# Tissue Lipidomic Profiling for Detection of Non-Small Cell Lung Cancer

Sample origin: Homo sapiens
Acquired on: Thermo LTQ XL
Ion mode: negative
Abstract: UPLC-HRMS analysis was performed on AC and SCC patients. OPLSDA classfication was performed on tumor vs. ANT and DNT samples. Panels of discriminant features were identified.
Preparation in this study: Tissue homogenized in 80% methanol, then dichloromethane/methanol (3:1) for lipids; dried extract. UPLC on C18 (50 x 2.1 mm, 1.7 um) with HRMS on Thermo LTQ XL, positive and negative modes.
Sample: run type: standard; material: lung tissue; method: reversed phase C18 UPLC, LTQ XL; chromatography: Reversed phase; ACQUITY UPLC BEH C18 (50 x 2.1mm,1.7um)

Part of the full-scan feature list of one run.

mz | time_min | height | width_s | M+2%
181.077 | 13.57 | 8.7e4 | 24 | -
112.984 | 13.59 | 1.3e7 | 14 | -
221.024 | 13.59 | 2.4e5 | 210 | -
144.019 | 13.59 | 2.2e5 | 22 | -
181.078 | 13.61 | 1.1e5 | 62 | -
411.073 | 13.61 | 9.1e4 | 184 | -
809.634 | 13.61 | 6.4e4 | 36 | -
648.914 | 13.63 | 6.5e4 | 66 | -
121.039 | 13.65 | 4.0e5 | 9 | -
145.051 | 13.65 | 1.8e5 | 65 | -
700.908 | 13.65 | 6.3e4 | 42 | -
142.040 | 13.67 | 2.9e5 | 23 | -
367.264 | 13.67 | 8.8e4 | 13 | -
139.050 | 13.67 | 6.0e4 | 92 | -
195.024 | 13.69 | 2.7e5 | 133 | -
139.006 | 13.69 | 1.5e5 | 47 | -
340.130 | 13.69 | 1.1e5 | 37 | -
236.105 | 13.69 | 7.4e4 | 8 | -
299.001 | 13.69 | 5.9e4 | 16 | -
293.176 | 13.71 | 3.1e5 | 21 | -
341.126 | 13.71 | 3.1e5 | 84 | -
212.987 | 13.71 | 8.7e4 | 21 | -
214.061 | 13.71 | 5.8e4 | 44 | -
263.165 | 13.71 | 5.5e4 | 9 | -
144.056 | 13.73 | 2.1e5 | 532 | -
788.545 | 13.73 | 1.7e5 | 45 | -
753.532 | 13.73 | 7.8e4 | 10 | -
207.030 | 13.73 | 6.4e4 | 153 | -
707.183 | 13.73 | 6.4e4 | 42 | -
112.984 | 13.75 | 1.4e7 | 12 | -
121.039 | 13.75 | 4.3e5 | 123 | -
109.039 | 13.75 | 3.0e5 | 171 | -
698.911 | 13.75 | 1.6e5 | 80 | -
795.563 | 13.75 | 1.1e5 | 23 | -
782.614 | 13.75 | 6.9e4 | 42 | -
134.035 | 13.77 | 3.2e5 | 27 | -
140.070 | 13.77 | 2.8e5 | 6 | -
163.025 | 13.77 | 1.9e5 | 43 | -
663.569 | 13.77 | 1.1e5 | 31 | -
197.082 | 13.77 | 6.0e4 | 50 | -
